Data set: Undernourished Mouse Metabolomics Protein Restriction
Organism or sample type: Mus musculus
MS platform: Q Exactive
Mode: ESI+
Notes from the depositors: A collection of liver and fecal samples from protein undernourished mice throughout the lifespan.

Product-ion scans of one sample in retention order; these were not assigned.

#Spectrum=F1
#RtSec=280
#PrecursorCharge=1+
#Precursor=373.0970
95.0504 <15>
123.0457 <26>
133.0303 <10>
137.0616 <12>
147.0460 <13>
148.0537 <28>
149.0618 <16>
161.0252 <15>
179.0362 <23>
207.0315 <47>
209.0470 <28>
219.0317 <10>
343.0852 <28>
373.0962 <100>

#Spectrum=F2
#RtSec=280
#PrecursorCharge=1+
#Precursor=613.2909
105.0709 <12>
107.0872 <12>
119.0876 <11>
126.0236 <67>
199.1510 <16>
208.0664 <16>
209.1350 <23>
227.1473 <15>
319.2457 <19>
337.2567 <35>
462.2731 <100>
480.2838 <62>
498.2949 <39>
516.3069 <17>

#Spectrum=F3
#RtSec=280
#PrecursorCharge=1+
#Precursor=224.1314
58.0661 <13>
60.0818 <9>
73.0657 <16>
79.0552 <24>
91.0554 <18>
93.0711 <67>
95.0504 <6>
103.0557 <3>
119.0505 <9>
121.0665 <25>
126.0235 <3>
165.0567 <38>
200.9753 <3>
224.1309 <100>

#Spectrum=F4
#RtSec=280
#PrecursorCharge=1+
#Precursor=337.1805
79.0552 <4>
93.0708 <3>
96.0818 <4>
97.0662 <3>
124.0774 <22>
136.0775 <50>
164.0727 <100>
182.0836 <81>

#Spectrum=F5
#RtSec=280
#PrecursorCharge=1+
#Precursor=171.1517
55.0552 <23>
57.0345 <3>
69.0709 <4>
72.0454 <100>
83.0866 <30>
89.0721 <84>
89.9409 <5>
100.1132 <8>
107.0872 <4>
111.0817 <8>
125.0972 <4>
148.9787 <9>
153.0926 <4>
171.1513 <99>

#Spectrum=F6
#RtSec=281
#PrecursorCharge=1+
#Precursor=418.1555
95.0503 <5>
123.0457 <8>
131.0510 <5>
135.0456 <5>
137.0617 <5>
147.0459 <7>
148.0537 <11>
149.0618 <12>
163.0412 <5>
179.0361 <8>
207.0311 <23>
209.0472 <21>
343.0857 <8>
373.0962 <100>

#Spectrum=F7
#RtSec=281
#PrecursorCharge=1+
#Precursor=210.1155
67.0551 <4>
95.0867 <8>
96.0820 <10>
110.0618 <5>
122.0980 <3>
123.0819 <9>
124.0773 <100>
137.0979 <3>
138.0927 <5>
164.1090 <18>
165.0934 <5>
167.0963 <3>
192.1040 <9>
210.1151 <40>

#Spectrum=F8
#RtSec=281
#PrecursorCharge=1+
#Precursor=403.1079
95.0503 <8>
118.0426 <8>
119.0507 <7>
123.0457 <12>
133.0301 <9>
146.0382 <22>
147.0460 <29>
163.0410 <15>
178.0647 <21>
179.0361 <16>
207.0315 <21>
209.0471 <28>
353.0692 <8>
403.1072 <100>

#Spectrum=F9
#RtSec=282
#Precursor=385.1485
81.0709 <3>
96.0820 <2>
120.0825 <5>
124.0775 <23>
138.0932 <7>
162.0934 <2>
180.1042 <100>
253.1981 <2>
303.1743 <38>
313.2201 <4>
331.2304 <3>

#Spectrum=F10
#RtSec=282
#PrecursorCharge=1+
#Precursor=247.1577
67.0551 <12>
81.0709 <29>
91.0555 <18>
105.0713 <22>
109.0662 <10>
119.0873 <20>
121.1027 <10>
123.1184 <14>
147.1188 <53>
157.1038 <18>
165.1293 <20>
175.1134 <16>
193.1246 <13>
229.1463 <100>

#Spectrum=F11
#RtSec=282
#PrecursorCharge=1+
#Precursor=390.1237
95.0504 <7>
102.0476 <13>
119.0506 <9>
123.0455 <8>
130.0431 <22>
131.0508 <15>
147.0459 <22>
148.0538 <50>
149.0617 <11>
179.0361 <16>
207.0314 <23>
209.0470 <50>
343.0841 <8>
373.0960 <100>

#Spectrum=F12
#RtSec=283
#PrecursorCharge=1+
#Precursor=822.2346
118.0429 <5>
123.0459 <5>
133.0304 <5>
146.0382 <22>
147.0460 <25>
161.0617 <4>
163.0410 <10>
177.0569 <10>
178.0647 <30>
179.0357 <6>
207.0314 <15>
209.0471 <21>
353.0695 <11>
403.1072 <100>

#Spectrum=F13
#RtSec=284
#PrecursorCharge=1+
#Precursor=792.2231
123.0456 <8>
130.0429 <13>
131.0509 <9>
146.0383 <21>
147.0460 <38>
148.0537 <31>
163.0412 <12>
178.0647 <21>
179.0362 <10>
207.0317 <25>
209.0471 <48>
353.0707 <9>
373.0963 <76>
403.1072 <100>

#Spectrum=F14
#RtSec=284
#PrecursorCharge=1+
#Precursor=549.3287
81.0710 <11>
95.0868 <18>
105.0713 <12>
107.0871 <13>
121.1030 <11>
126.0237 <100>
131.0875 <12>
147.1187 <12>
335.2412 <21>
353.2522 <13>
460.2579 <25>
478.2676 <49>
496.2805 <67>
514.2880 <15>

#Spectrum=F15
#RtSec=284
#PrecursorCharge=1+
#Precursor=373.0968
91.0554 <12>
102.0477 <29>
119.0507 <16>
123.0457 <19>
130.0431 <42>
131.0509 <29>
147.0459 <40>
148.0538 <89>
149.0618 <18>
179.0363 <24>
207.0314 <38>
209.0471 <100>
343.0857 <13>
373.0961 <98>

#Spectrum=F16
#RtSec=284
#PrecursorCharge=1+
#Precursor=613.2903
126.0236 <63>
157.1029 <10>
159.1192 <13>
185.1344 <10>
199.1511 <13>
208.0666 <13>
209.1351 <22>
213.1665 <11>
319.2460 <17>
337.2563 <31>
462.2730 <100>
480.2838 <59>
498.2941 <42>
516.3057 <14>

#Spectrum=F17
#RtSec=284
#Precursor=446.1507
118.0430 <9>
119.0504 <8>
132.0586 <7>
146.0382 <27>
147.0460 <34>
163.0409 <14>
177.0567 <15>
178.0651 <35>
179.0724 <9>
207.0313 <14>
209.0465 <23>
353.0705 <11>
403.0572 <8>
403.1073 <100>

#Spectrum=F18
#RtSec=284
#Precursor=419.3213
71.0865 <12>
118.0429 <8>
123.0457 <8>
133.0302 <8>
146.0382 <34>
147.0460 <32>
149.0254 <15>
163.0411 <17>
177.0570 <13>
178.0648 <38>
207.0315 <18>
209.0471 <28>
353.0695 <14>
403.1072 <100>

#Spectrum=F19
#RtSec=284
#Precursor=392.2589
81.0709 <2>
86.0975 <62>
93.0711 <3>
103.0555 <4>
120.0824 <100>
125.0975 <2>
148.0530 <3>
199.1825 <5>
233.1679 <43>
245.1891 <4>
260.7503 <3>
261.1626 <18>
293.2144 <4>
375.1007 <7>

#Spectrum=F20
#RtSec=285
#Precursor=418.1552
102.0478 <7>
119.0507 <7>
123.0456 <7>
130.0430 <14>
131.0510 <9>
135.0460 <5>
147.0459 <16>
148.0539 <34>
149.0618 <10>
179.0365 <11>
207.0317 <18>
209.0471 <38>
294.1405 <29>
373.0960 <100>

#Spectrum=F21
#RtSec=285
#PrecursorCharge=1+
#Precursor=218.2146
57.0708 <5>
70.0660 <11>
71.0865 <5>
72.9521 <1>
88.0768 <16>
102.0926 <5>
106.0878 <8>
200.2028 <8>
218.2143 <100>

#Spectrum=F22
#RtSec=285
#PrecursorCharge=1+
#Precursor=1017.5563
70.0661 <100>
72.0817 <25>
84.0454 <14>
98.0614 <13>
101.0723 <13>
115.0883 <17>
120.0825 <25>
126.0565 <9>
155.1198 <18>
198.1264 <7>
203.1242 <17>
226.1210 <15>
323.1758 <7>
640.3744 <36>

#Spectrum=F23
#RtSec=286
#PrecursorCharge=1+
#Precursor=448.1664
123.0455 <7>
133.0303 <6>
146.0380 <28>
147.0459 <26>
163.0409 <13>
177.0569 <11>
178.0646 <30>
179.0366 <8>
179.0725 <6>
207.0312 <17>
209.0470 <24>
353.0691 <13>
385.0954 <5>
403.1071 <100>

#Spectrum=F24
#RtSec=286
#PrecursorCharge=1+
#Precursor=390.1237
91.0552 <7>
102.0475 <11>
119.0506 <7>
123.0458 <8>
130.0430 <23>
131.0509 <12>
147.0462 <19>
148.0538 <46>
149.0617 <9>
179.0365 <11>
207.0314 <24>
209.0471 <49>
337.0742 <6>
373.0962 <100>

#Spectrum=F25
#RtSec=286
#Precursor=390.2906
91.0557 <10>
102.0478 <16>
119.0512 <8>
123.0458 <10>
130.0432 <25>
131.0510 <14>
147.0457 <25>
148.0538 <60>
149.0254 <10>
149.0614 <14>
179.0359 <11>
207.0314 <24>
209.0470 <56>
373.0958 <100>

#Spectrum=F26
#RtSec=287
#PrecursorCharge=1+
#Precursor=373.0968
91.0554 <13>
95.0504 <13>
102.0477 <31>
119.0507 <14>
123.0456 <19>
130.0431 <42>
131.0509 <27>
147.0460 <41>
148.0538 <90>
149.0617 <20>
179.0363 <23>
207.0315 <35>
209.0471 <100>
373.0962 <87>

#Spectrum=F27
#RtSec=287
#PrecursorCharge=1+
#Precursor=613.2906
105.0713 <12>
126.0236 <91>
157.1031 <12>
159.1188 <16>
199.1507 <17>
208.0660 <16>
209.1351 <24>
227.1463 <16>
319.2459 <19>
337.2563 <31>
462.2729 <100>
480.2834 <60>
498.2949 <45>
516.3039 <15>

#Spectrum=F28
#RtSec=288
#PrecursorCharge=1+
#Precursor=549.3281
81.0710 <11>
95.0868 <17>
105.0710 <11>
126.0236 <100>
157.1044 <9>
159.1191 <12>
208.0660 <10>
317.2293 <9>
335.2403 <31>
353.2510 <11>
460.2588 <40>
478.2682 <73>
496.2802 <46>
514.2881 <37>

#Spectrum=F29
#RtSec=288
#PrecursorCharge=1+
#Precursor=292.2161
67.0552 <19>
69.0708 <23>
71.0501 <61>
81.0710 <15>
87.0453 <30>
93.0711 <14>
95.0869 <22>
99.0453 <100>
115.0408 <19>
117.0562 <43>
123.0820 <18>
139.0773 <17>
221.1567 <34>
239.1674 <29>

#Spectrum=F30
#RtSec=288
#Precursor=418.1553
91.0554 <6>
102.0478 <6>
123.0457 <5>
130.0433 <12>
131.0507 <13>
147.0461 <16>
148.0539 <34>
149.0613 <8>
163.0410 <6>
179.0363 <8>
207.0319 <16>
209.0470 <33>
294.1406 <23>
373.0961 <100>
